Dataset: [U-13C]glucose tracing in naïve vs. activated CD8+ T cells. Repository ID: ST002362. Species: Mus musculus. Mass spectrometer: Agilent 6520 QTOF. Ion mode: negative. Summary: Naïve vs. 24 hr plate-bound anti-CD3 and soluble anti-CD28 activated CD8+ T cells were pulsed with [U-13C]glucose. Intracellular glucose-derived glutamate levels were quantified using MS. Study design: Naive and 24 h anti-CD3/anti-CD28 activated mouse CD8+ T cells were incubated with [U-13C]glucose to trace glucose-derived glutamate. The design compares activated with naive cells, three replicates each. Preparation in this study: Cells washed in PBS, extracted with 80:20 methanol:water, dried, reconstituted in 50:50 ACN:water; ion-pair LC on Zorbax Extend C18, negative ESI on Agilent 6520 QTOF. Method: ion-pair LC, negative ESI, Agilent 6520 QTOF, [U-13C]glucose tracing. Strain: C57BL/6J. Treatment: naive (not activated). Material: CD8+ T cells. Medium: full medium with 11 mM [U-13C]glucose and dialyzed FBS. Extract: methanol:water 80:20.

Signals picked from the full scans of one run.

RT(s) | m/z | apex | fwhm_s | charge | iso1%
472 | 241.091 | 1.0e4 | 6 | 1 | 11
472 | 382.121 | 5.3e3 | 3 | - | -
472 | 287.097 | 4.9e3 | 5 | - | -
472 | 445.192 | 4.6e3 | 4 | 1 | 14
472 | 401.090 | 8.0e3 | 5 | - | -
472 | 209.081 | 7.1e3 | 5 | - | -
477 | 154.062 | 3.4e4 | 3 | 1 | 8
478 | 268.054 | 4.9e3 | 4 | - | -
478 | 145.097 | 8.9e3 | 3 | 1 | 8
478 | 213.084 | 4.1e3 | 3 | - | -
487 | 170.832 | 4.5e3 | 7 | - | -
487 | 172.830 | 3.7e3 | 7 | - | -
492 | 296.038 | 5.1e3 | 2 | - | -
492 | 333.059 | 5.9e3 | 3 | 1 | 13
493 | 611.145 | 3.8e4 | 3 | 1 | 31
493 | 633.126 | 8.0e3 | 3 | 1 | 34
495 | 425.081 | 7.5e4 | 3 | 1 | 20
495 | 447.062 | 1.1e4 | 3 | 1 | 20
495 | 523.048 | 3.6e3 | 3 | - | -
497 | 239.016 | 2.4e4 | 3 | 1 | 9
505 | 445.053 | 6.4e3 | 6 | 1 | 17
514 | 248.961 | 6.8e3 | 5 | 1 | 5
516 | 192.928 | 7.4e3 | 4 | - | -
516 | 102.936 | 7.3e3 | 2 | - | -
517 | 340.857 | 7.6e3 | 3 | 1 | 12
517 | 148.926 | 4.3e3 | 3 | - | -
518 | 338.859 | 6.4e3 | 3 | 1 | 15
518 | 180.899 | 4.1e3 | 15 | - | -
518 | 190.928 | 1.7e4 | 18 | 1 | 8
518 | 146.936 | 1.6e4 | 4 | - | -
518 | 336.859 | 7.1e3 | 3 | 1 | 13
519 | 102.947 | 6.1e3 | 2 | - | -
520 | 304.908 | 1.0e4 | 6 | 1 | 20
521 | 158.978 | 2.5e4 | 6 | 1 | 17
521 | 272.959 | 9.4e3 | 4 | - | -
521 | 114.988 | 4.6e3 | 7 | - | -
522 | 162.838 | 4.1e3 | 6 | - | -
522 | 226.968 | 3.7e3 | 7 | - | -
522 | 160.841 | 4.8e3 | 5 | - | -
522 | 238.858 | 3.8e3 | 11 | - | -
528 | 196.892 | 4.0e3 | 14 | - | -
529 | 240.909 | 3.8e3 | 17 | - | -
536 | 189.931 | 4.3e3 | 4 | - | -
536 | 145.941 | 3.8e3 | 3 | - | -
540 | 434.871 | 4.2e3 | 5 | - | -
540 | 174.955 | 4.2e4 | 11 | 1 | 4
541 | 304.914 | 1.5e4 | 6 | 1 | 7
541 | 320.886 | 5.1e3 | 11 | - | -
541 | 164.930 | 4.3e3 | 12 | - | -
541 | 242.943 | 4.1e3 | 15 | - | -
552 | 248.960 | 1.6e4 | 120 | - | -
